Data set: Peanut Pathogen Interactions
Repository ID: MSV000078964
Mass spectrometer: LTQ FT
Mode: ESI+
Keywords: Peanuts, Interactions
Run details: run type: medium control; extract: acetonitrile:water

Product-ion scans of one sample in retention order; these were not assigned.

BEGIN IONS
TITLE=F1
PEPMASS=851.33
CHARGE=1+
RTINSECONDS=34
347.0681 14
365.0972 6
467.0961 5
509.1218 48
510.1506 6
527.1587 60
528.1769 7
629.1564 5
671.1669 64
672.1705 12
689.1786 100
690.1644 17
731.1428 6
791.1613 98
792.1608 23
833.2152 13
END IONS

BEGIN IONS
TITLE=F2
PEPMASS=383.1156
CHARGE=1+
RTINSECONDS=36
203.0452 8
211.1365 15
221.1086 8
232.9352 7
236.0730 7
237.1589 6
250.2042 12
251.1725 8
252.0947 7
254.1867 9
265.2794 6
268.1622 20
269.0842 15
270.1733 14
272.1054 17
283.3377 7
284.1462 17
286.1808 7
292.8157 20
294.1241 7
301.9339 16
307.9814 22
311.1003 13
323.2087 23
326.3016 7
337.2358 21
339.1521 24
341.0941 7
347.1577 12
348.1919 11
353.1910 7
355.1203 15
364.3560 18
365.1153 100
366.1109 52
373.8768 41
END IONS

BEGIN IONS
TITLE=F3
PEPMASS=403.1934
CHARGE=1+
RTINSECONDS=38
129.0734 6
157.0033 8
175.0806 17
228.1307 5
241.0398 5
242.2374 5
246.0620 7
247.0298 4
256.1267 10
257.1837 4
270.1476 18
271.1568 6
272.0840 15
274.1276 10
285.1022 5
286.1490 6
287.1819 4
288.2010 21
289.1799 7
290.1211 19
303.1636 5
304.1221 7
313.2225 4
331.2379 6
343.1579 8
344.3275 5
345.2107 6
357.2184 10
359.1792 10
367.1380 14
368.1866 7
384.3223 33
385.2248 100
386.2021 46
394.2091 13
394.8288 6
END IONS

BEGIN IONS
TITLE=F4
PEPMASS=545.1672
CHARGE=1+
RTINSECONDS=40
196.1207 7
214.1465 7
354.1836 6
358.2899 5
371.2372 5
376.3803 12
382.2170 8
383.1416 6
389.2630 5
395.3062 5
397.1341 10
398.2253 11
412.1967 7
413.1432 7
414.1210 6
415.0741 10
416.2786 10
427.2980 5
431.2355 13
455.2135 9
469.2892 6
472.0628 6
482.2599 7
486.9372 5
498.3295 5
499.4286 7
500.2805 11
501.3340 9
509.1195 16
514.1101 5
526.2585 100
527.2627 65
528.2897 10
535.1090 9
535.7657 16
536.5835 8
END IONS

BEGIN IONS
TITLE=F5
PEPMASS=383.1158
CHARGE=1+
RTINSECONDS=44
173.0630 8
211.0442 6
220.9732 12
233.0145 11
234.9727 5
236.1037 5
237.1613 7
250.0689 8
251.1128 8
252.1745 8
254.1605 8
268.0853 18
269.2029 11
270.1391 14
272.0778 14
284.1209 10
286.2225 6
293.1222 14
294.2264 7
301.9908 8
308.1557 7
311.2130 12
321.2344 5
323.0583 13
326.1987 5
337.0854 17
339.0904 13
347.1280 16
348.1328 8
353.1734 6
355.2937 13
365.0310 100
366.0816 42
370.7047 7
373.8163 45
374.6927 8
END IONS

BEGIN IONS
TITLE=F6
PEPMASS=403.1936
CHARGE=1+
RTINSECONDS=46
128.9851 8
156.9772 11
175.0740 17
228.1394 5
229.0485 5
242.2574 6
244.0604 5
246.1387 5
253.0313 5
256.1442 12
270.1662 25
271.1321 7
272.1250 17
274.2274 14
285.2217 5
286.1783 6
288.1739 19
289.1764 7
290.1149 26
303.0283 7
304.1213 8
312.8723 5
343.1398 11
344.2554 5
345.3779 9
357.1170 10
358.2250 5
359.1824 10
366.6708 6
367.2924 13
368.1786 9
372.4561 6
384.3976 28
385.2256 100
386.1890 54
394.4001 22
END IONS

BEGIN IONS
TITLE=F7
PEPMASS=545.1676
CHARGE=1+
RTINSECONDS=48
285.1917 5
300.8965 4
317.1558 6
330.3804 4
348.0078 5
371.2919 4
376.3266 4
382.0948 8
383.1608 5
396.3345 5
397.2498 11
398.2615 5
412.3924 6
413.3426 9
414.2586 5
416.2255 14
430.2414 5
431.3054 15
438.2115 5
441.8653 4
445.1902 5
447.2216 4
455.2780 6
469.1187 7
480.2373 5
500.2720 11
508.3245 6
509.3614 6
514.2326 4
515.3290 4
522.4054 4
526.2065 100
527.2271 67
528.2231 8
535.4893 24
536.6299 6
END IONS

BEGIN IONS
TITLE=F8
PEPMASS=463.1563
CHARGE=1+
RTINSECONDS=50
147.0788 9
234.1797 8
241.0280 13
244.0765 9
245.0816 21
248.1089 8
262.0761 7
263.0771 8
300.1024 9
301.1028 9
316.1468 10
331.0973 8
334.1561 11
337.1652 6
343.1731 12
347.1386 9
353.0920 59
353.6943 27
357.1497 6
373.0548 8
397.8607 8
400.1780 8
402.2407 7
403.0681 8
416.3001 7
418.1885 9
419.1461 9
426.2285 12
427.1741 13
440.2759 8
444.1906 100
445.1199 77
446.1256 9
450.7675 8
453.4431 41
454.2817 27
END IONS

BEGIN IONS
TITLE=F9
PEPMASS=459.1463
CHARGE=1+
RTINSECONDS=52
217.0637 12
226.0660 9
229.1222 26
230.0563 16
231.0112 11
244.1379 34
245.0780 46
246.2266 15
272.1248 12
288.1948 9
302.1344 8
312.1567 9
326.1779 9
327.2111 11
329.1837 8
330.1103 16
331.1252 8
339.1505 10
340.0797 11
343.1937 18
345.1832 14
346.1271 10
366.0851 9
384.2131 13
387.2265 8
399.1671 11
400.4833 9
413.3023 14
414.2521 17
415.2303 13
423.1215 12
424.2560 8
440.2158 100
441.1981 95
442.1806 37
450.4319 32
END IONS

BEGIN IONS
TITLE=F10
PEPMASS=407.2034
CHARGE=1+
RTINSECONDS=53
129.0080 16
197.2352 6
210.1679 6
213.0529 30
242.1586 13
245.0390 16
275.1182 7
279.1360 19
287.1160 9
294.0464 21
304.2884 6
308.1348 15
310.2650 11
317.1810 6
328.8982 7
334.0218 6
335.1400 7
345.3279 7
346.9488 52
349.0618 33
350.1508 14
361.2193 14
362.3026 13
363.1565 23
369.2203 6
371.1410 15
377.0346 10
379.2054 7
384.4583 7
385.2938 6
388.4240 36
389.1786 100
390.1881 23
395.0777 7
397.8085 80
398.6974 17
END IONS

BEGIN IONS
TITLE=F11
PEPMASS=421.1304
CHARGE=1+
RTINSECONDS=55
129.0686 7
146.9825 9
173.1307 10
200.9657 7
240.1309 16
256.1050 9
258.0687 8
259.0433 18
272.2031 8
274.1899 7
289.0934 11
290.1283 8
292.1368 8
305.1461 10
306.0909 9
307.0920 8
308.1806 16
321.0146 46
331.1429 8
347.0866 15
348.3812 8
349.1461 9
359.2906 7
361.0761 8
363.3004 10
374.1212 7
375.2302 17
376.2511 12
377.1922 18
384.1237 12
385.1472 18
391.1221 8
402.2019 83
403.1704 100
404.1877 28
412.4378 32
END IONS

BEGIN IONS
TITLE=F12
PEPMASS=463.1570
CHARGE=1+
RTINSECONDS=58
146.9578 9
234.0054 6
235.1147 7
241.1054 28
244.1167 9
245.0547 21
247.0580 6
248.1053 11
262.1707 6
263.1431 7
300.1729 9
301.1548 9
316.1043 11
329.0588 6
331.1294 6
334.1971 11
343.1158 14
353.2540 68
354.1334 8
357.1393 7
373.1859 7
400.1794 6
402.2468 7
403.0300 9
405.3974 6
417.1478 6
418.2581 10
419.2058 10
426.0534 9
427.1610 19
444.1633 100
445.1445 92
446.0354 15
450.4177 7
453.5327 50
454.3337 24
END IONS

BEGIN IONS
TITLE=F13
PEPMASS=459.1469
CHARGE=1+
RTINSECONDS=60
217.1405 9
229.1298 23
230.0880 17
231.0327 17
244.1604 37
245.0762 45
246.0704 14
272.1115 17
312.1064 12
325.2732 9
326.1573 9
327.2072 15
328.1270 9
329.1053 9
330.1714 15
331.1923 12
339.1683 10
340.2294 12
341.2048 10
343.1694 14
344.1302 10
345.1321 16
346.1400 9
366.0826 16
384.1684 18
387.1316 9
414.2013 16
415.1961 16
422.0919 9
423.1589 14
424.2847 9
440.2326 98
441.1929 100
442.1703 45
449.5452 48
450.3979 26
END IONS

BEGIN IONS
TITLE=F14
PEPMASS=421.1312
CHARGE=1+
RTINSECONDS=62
146.9284 9
173.1369 12
201.0518 8
240.1176 17
256.2232 10
258.1887 9
259.1686 14
263.1440 10
274.0576 11
288.1071 8
290.2158 9
292.1655 9
305.1507 10
307.1219 11
308.2079 16
316.1600 11
320.9737 52
331.0726 8
347.1557 14
349.2574 12
356.3209 10
359.1401 10
361.0407 8
374.3110 8
375.2354 19
376.1964 14
377.1257 25
385.1836 19
391.2257 10
398.4897 17
402.1718 90
403.1553 100
404.1638 29
411.4369 61
412.2126 39
412.8805 8
END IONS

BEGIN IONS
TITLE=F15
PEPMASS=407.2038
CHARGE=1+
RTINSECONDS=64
128.9724 16
210.1954 7
213.1291 33
242.0928 17
245.0408 14
260.2087 7
276.1572 7
279.0864 18
286.9957 12
294.0962 19
308.0607 7
310.1310 15
317.0369 6
319.1305 6
331.0388 7
332.1183 8
333.2717 12
335.0075 7
340.3197 11
345.1907 6
347.1437 42
349.2320 30
350.2188 9
351.1293 8
361.2373 12
362.2231 12
363.1197 22
369.8388 6
371.0970 17
375.8733 6
376.8984 10
379.2126 8
388.3946 36
389.1584 100
390.1195 18
398.4243 52
END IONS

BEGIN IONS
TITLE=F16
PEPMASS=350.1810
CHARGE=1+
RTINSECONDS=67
129.0633 7
136.0651 7
155.9294 17
187.0848 10
188.0915 12
193.0777 6
217.2367 5
222.0713 7
230.1086 60
235.0376 5
236.1520 8
237.1115 8
239.0011 6
251.0485 5
259.2129 9
259.9240 9
264.1633 6
270.0830 10
276.1514 12
288.1870 30
289.0605 11
290.1180 20
292.1611 9
293.2612 23
303.2156 12
304.2473 15
305.1489 20
306.0629 24
313.9739 16
320.2007 10
322.1198 11
327.8952 7
331.3378 43
332.1422 100
333.0967 6
341.2502 23
END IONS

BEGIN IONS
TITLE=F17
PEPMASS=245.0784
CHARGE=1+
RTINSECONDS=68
85.9819 100
111.8716 5
129.0878 8
131.1160 4
132.0167 23
143.9790 3
147.0684 3
147.9543 7
156.0382 5
157.9779 6
173.0969 3
179.1456 6
185.1151 17
186.0802 4
189.1878 7
199.1610 19
202.8687 5
208.8466 6
210.8586 3
217.1297 22
222.2309 10
226.0535 9
227.0800 78
227.9952 13
236.2340 47
END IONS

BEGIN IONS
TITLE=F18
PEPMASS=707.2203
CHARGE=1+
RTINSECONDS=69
365.2043 10
376.2149 10
465.1574 8
477.4206 7
481.1788 6
492.2823 7
502.1642 17
503.1879 8
504.1248 7
506.5901 7
527.1565 9
544.0405 13
545.2461 17
547.3047 12
569.1536 11
573.4262 7
575.2156 10
578.3502 6
591.3657 8
592.2638 7
593.3443 9
607.2140 10
609.2037 10
617.3043 8
644.3615 10
645.3251 9
646.1951 7
646.9194 8
662.3651 15
663.2678 23
670.3583 10
671.3899 14
688.4309 100
689.3210 79
690.2717 10
697.2544 14
END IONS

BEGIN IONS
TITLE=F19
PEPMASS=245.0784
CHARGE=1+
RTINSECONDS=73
85.9867 100
112.1286 10
128.9492 14
129.9243 7
131.9396 5
139.9709 6
147.0958 8
148.0371 5
170.9734 12
175.1938 4
185.1379 25
199.2488 19
217.0048 28
227.1471 67
227.9608 17
END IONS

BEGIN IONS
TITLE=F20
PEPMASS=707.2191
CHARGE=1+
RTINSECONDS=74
255.0302 11
267.0844 9
365.0927 9
478.0360 9
491.4448 10
503.2184 11
544.3734 17
545.3770 12
547.3872 34
561.2407 12
569.1521 11
575.1645 14
578.3495 25
591.2329 37
593.3545 19
594.1949 18
598.3184 10
605.3243 9
609.3058 9
629.2291 10
635.3379 11
642.7174 11
644.0985 11
646.3414 13
647.3173 10
650.2877 13
662.1896 16
663.2712 19
664.3826 9
665.3854 11
670.3768 14
671.1221 10
688.2659 98
689.1992 100
690.2056 13
697.8817 48
END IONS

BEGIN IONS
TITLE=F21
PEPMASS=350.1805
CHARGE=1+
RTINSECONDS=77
129.0245 10
156.0661 13
186.1788 5
187.9513 7
203.1444 6
220.8080 6
228.2516 6
229.9172 37
231.0513 6
233.1622 9
235.0963 5
236.1953 8
237.1269 12
245.1519 5
248.0779 15
252.1227 8
259.3224 5
261.1585 9
263.2660 5
276.2667 9
278.0416 5
282.2277 5
288.2015 10
290.1512 10
292.9121 14
304.1060 8
305.1415 30
306.1732 17
314.0057 10
322.0765 10
328.1412 6
331.1296 31
332.1163 100
333.2062 7
337.6829 5
340.4175 26
END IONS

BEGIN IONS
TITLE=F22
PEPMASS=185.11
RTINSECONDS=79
57.9590 5
111.9798 47
115.0872 12
123.0749 35
128.9927 5
138.9147 8
139.9319 15
140.8731 13
142.8546 16
149.0477 12
156.9657 38
167.1667 100
END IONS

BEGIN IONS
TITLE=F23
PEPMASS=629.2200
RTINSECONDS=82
305.1322 15
347.2183 13
365.2209 9
368.9015 10
381.9422 8
407.1352 8
467.1323 68
468.1315 8
481.2729 9
482.1799 11
497.1064 15
499.1646 13
500.2265 8
508.1286 7
509.0898 77
513.3126 12
514.3092 8
515.1692 7
529.4147 13
531.2236 7
539.0757 7
540.1484 10
569.0320 100
570.1324 14
570.9384 14
579.4067 7
584.1909 15
585.4376 9
591.4935 16
592.3549 26
593.3901 10
610.3026 87
611.2709 79
612.3739 16
619.4539 26
620.4205 7
END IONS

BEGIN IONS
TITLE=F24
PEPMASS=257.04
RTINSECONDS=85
109.9207 9
111.0902 3
128.9176 12
131.9468 5
139.9897 8
156.1284 4
167.1082 5
175.8584 7
184.2034 4
196.1387 17
197.1471 19
209.2012 4
210.1244 11
211.0922 10
213.1099 7
214.0670 6
214.9734 3
228.2042 8
229.1257 8
234.1967 8
238.1768 40
239.0896 100
240.1423 22
242.2905 6
248.1486 18
248.7530 18
END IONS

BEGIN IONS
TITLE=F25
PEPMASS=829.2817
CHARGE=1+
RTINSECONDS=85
455.2474 7
548.2190 6
576.0650 7
602.3617 10
612.8730 10
614.3630 8
635.1115 9
650.7032 5
653.4100 13
655.2441 7
666.0186 18
667.2762 12
696.1914 7
697.5664 13
699.3198 17
700.3651 11
708.0982 8
711.5322 5
713.3779 9
714.6698 9
722.4550 7
724.5975 8
727.2704 5
732.6405 9
739.7866 6
783.0454 6
784.5143 18
785.4087 13
793.4475 8
798.4690 10
800.1232 6
802.7218 6
806.7776 8
810.3114 100
811.3694 51
812.2723 7
END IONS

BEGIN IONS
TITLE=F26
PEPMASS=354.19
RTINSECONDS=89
155.9432 4
173.7973 24
191.1367 4
192.0686 6
208.0002 6
222.2263 4
223.1298 4
224.9809 18
237.2425 5
239.0492 5
241.0253 6
254.3203 8
255.1505 14
264.0250 52
271.9461 36
272.7215 100
280.0405 4
281.1736 7
282.1781 8
283.1412 17
290.1580 7
291.1120 5
293.1462 5
294.0786 6
308.2003 14
309.2495 5
310.1013 16
311.0528 7
317.9676 5
323.9211 13
326.0901 8
336.1435 63
337.0311 20
344.8372 69
345.7589 9
348.2049 5
END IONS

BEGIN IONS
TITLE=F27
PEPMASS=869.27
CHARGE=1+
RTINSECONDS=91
525.1926 5
526.1609 6
543.1091 8
544.1145 11
545.1553 9
586.0498 6
609.2347 4
639.1415 5
672.1975 8
686.4288 3
687.3195 7
688.2335 13
689.1504 6
705.0947 13
706.1358 49
707.1541 22
735.3407 5
737.4448 7
740.3167 4
749.1100 3
752.2609 3
753.6334 5
755.0913 5
767.6110 3
779.5403 4
804.3435 5
806.4806 5
807.4420 16
808.1283 100
809.1558 33
824.3195 11
825.4386 4
832.2739 3
841.2404 5
850.2301 81
851.3763 35
END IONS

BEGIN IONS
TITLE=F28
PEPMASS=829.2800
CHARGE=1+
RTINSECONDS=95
485.8941 8
596.4166 8
600.3893 6
612.5133 7
613.3104 9
630.2505 7
634.2853 6
654.4303 6
666.4542 15
667.3265 6
683.4401 7
685.3514 6
697.4260 13
700.0778 22
708.8793 12
713.2842 15
714.3547 11
725.4761 7
729.4630 7
731.0588 8
747.7562 12
748.7457 8
754.3850 6
757.1071 8
768.1239 6
769.0690 6
770.0194 10
783.6003 17
784.3798 24
785.5658 13
792.4602 16
799.3011 7
800.3187 6
810.3553 100
811.3879 51
816.5886 8
END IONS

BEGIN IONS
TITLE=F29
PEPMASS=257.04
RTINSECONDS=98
110.0162 6
123.0427 4
129.0265 5
140.0771 8
158.0239 4
182.0040 3
182.8259 5
183.9357 5
185.0533 3
196.0182 15
197.0643 19
198.1367 3
199.1905 8
210.0867 8
211.1485 11
213.1169 11
214.1539 10
229.2111 5
238.2481 32
239.0685 100
240.1444 28
247.9268 49
248.7310 9
251.2141 3
END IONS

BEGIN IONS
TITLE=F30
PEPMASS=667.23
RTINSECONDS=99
421.2974 8
449.5041 9
494.3160 11
495.5212 11
505.4203 9
507.3938 10
519.4084 19
520.2632 10
527.1854 11
537.2811 16
538.2626 20
539.1777 9
551.3804 14
553.1694 9
567.3262 10
569.2056 11
577.2266 16
579.3525 10
587.1771 10
602.1008 9
604.2697 13
606.1764 12
607.1102 11
609.0386 10
622.1928 24
623.2921 19
624.1471 11
630.2766 12
631.3453 12
632.3430 17
636.4845 12
639.5012 16
648.2155 83
649.2861 100
650.2162 33
657.5049 33
END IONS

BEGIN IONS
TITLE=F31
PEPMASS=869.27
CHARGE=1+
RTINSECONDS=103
525.4636 6
526.3026 6
527.2789 3
543.1493 8
544.1519 8
587.2721 3
625.1813 3
671.3336 3
672.2015 4
687.1370 7
688.1255 17
689.1357 4
698.0292 5
705.0466 9
706.1536 44
707.1935 12
721.2180 3
739.4304 4
748.1044 6
753.3984 5
767.5828 3
769.3234 3
790.2898 4
806.4680 4
807.3480 11
808.1379 100
809.1531 22
824.3773 9
832.2546 4
850.1971 67
851.2469 23
END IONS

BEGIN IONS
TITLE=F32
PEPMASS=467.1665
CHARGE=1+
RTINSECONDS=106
245.0063 56
285.1431 6
304.1543 11
305.0874 21
320.1444 9
335.0472 6
336.1595 7
338.1350 18
346.3007 7
347.0871 19
350.3545 7
351.2341 6
353.1072 11
354.1035 6
376.2494 8
377.2169 34
394.0474 9
395.2246 6
402.3335 6
406.4285 10
407.1825 23
409.4198 8
410.3252 6
420.1462 8
421.1826 10
422.1765 16
423.1889 15
430.1487 11
431.1294 11
435.1694 7
436.2515 6
437.2625 6
448.1681 61
449.1811 100
450.1712 23
458.3862 28
END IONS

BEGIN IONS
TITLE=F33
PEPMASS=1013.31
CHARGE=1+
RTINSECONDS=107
347.0801 6
509.1200 25
510.2615 4
527.1941 21
528.2665 3
629.1792 5
671.1974 37
672.1921 8
689.1970 59
690.2979 13
791.2250 6
833.1967 49
834.2024 14
851.1837 83
852.2018 24
893.2183 8
953.1971 100
954.1937 36
995.2465 9
996.2748 3
END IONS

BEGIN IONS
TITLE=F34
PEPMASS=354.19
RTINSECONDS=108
155.9882 12
173.9830 52
183.1178 7
192.0038 12
211.1716 8
223.0375 7
224.9916 33
237.1628 12
239.2790 9
241.1192 16
249.1269 9
254.1822 14
255.1293 22
262.8787 11
264.1290 80
267.1566 11
273.0806 52
280.2583 10
281.3238 12
282.2390 9
283.1516 25
290.0905 10
292.1546 8
293.0200 8
294.1234 8
297.3645 8
308.0861 19
309.1025 9
310.1263 22
311.0819 8
323.8965 22
326.2960 7
336.1207 100
337.1923 32
344.8379 93
345.7118 16
END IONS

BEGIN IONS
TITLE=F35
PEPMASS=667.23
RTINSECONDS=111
425.2156 8
478.3710 7
507.3286 10
519.2534 16
527.2513 11
531.2006 11
535.0978 9
537.2754 7
538.3420 14
546.1396 7
547.2571 8
549.2592 9
550.1316 8
551.2678 15
552.3179 8
553.2118 18
558.6601 7
561.2417 7
565.5002 8
577.2831 8
591.2488 10
606.2662 15
606.9417 7
609.3745 12
620.2455 7
622.3126 22
623.2356 10
630.1545 13
631.2343 11
635.2291 9
636.2518 9
638.3646 7
648.2000 100
649.2141 73
650.2867 11
657.6296 14
END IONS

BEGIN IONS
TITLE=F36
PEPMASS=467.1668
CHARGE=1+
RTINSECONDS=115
245.1043 10
285.1772 6
286.1242 8
303.1392 7
304.1631 11
305.1387 25
320.1953 8
335.1612 7
338.1572 16
346.3347 8
347.2238 19
351.1107 9
352.2113 6
353.1498 11
354.1306 7
376.2760 9
377.2236 30
392.9952 6
394.0443 8
395.1852 6
406.2031 6
407.0529 17
409.0113 8
409.8731 7
421.1614 8
422.1331 19
423.1651 14
430.1597 11
431.1403 12
435.1875 6
448.1836 64
449.1733 100
450.1996 17
457.2052 20
457.9413 51
458.7984 6
END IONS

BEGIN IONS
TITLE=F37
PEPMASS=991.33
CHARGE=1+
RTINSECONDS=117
630.3106 8
636.9351 7
646.2946 9
665.3561 8
671.4897 9
762.2868 7
768.4941 9
778.6533 8
818.0562 7
818.9305 11
827.8906 10
829.0023 11
847.2854 6
857.0602 12
857.6647 6
862.2638 8
870.2670 9
875.4951 11
901.5782 15
902.4855 7
909.6288 8
910.2714 9
911.2523 7
915.8705 6
916.4706 8
918.3245 10
928.5248 9
931.5652 8
933.4951 7
946.4619 8
947.7394 15
955.6992 8
960.7413 8
972.3406 100
973.3723 60
974.4623 13
END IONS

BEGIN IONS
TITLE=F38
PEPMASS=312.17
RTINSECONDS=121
123.1131 5
130.1016 7
137.1211 5
139.9706 11
156.1943 13
175.0527 6
176.9822 6
183.0318 12
197.1487 11
215.1500 15
222.2805 6
223.0502 4
226.0165 5
227.1802 6
228.9285 10
230.8327 16
238.1162 13
239.8099 8
254.1276 8
255.0898 10
266.1522 26
267.1697 19
268.2081 19
269.3015 6
275.8481 5
276.9350 8
279.0657 5
282.1505 15
284.0980 10
290.8454 12
291.9608 6
294.0339 100
295.0585 34
301.2913 5
302.8350 50
303.8537 54
END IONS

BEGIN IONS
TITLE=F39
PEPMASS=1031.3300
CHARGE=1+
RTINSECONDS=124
527.1147 8
688.2854 10
705.0883 9
706.0963 14
707.0598 5
808.3320 3
849.4579 7
850.2153 14
851.1797 5
867.0775 16
868.1722 47
869.1373 20
910.2649 5
949.9910 3
969.2100 9
970.1510 100
971.1903 45
972.3300 7
1012.1941 29
1013.3773 14
END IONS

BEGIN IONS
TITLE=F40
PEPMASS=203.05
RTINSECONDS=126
69.9047 9
85.9807 53
113.0013 6
116.0229 30
129.0513 10
132.0497 44
142.8884 54
157.0225 43
158.0759 16
158.9993 4
171.0167 4
173.0978 6
175.1061 8
185.0488 100
186.0038 3
END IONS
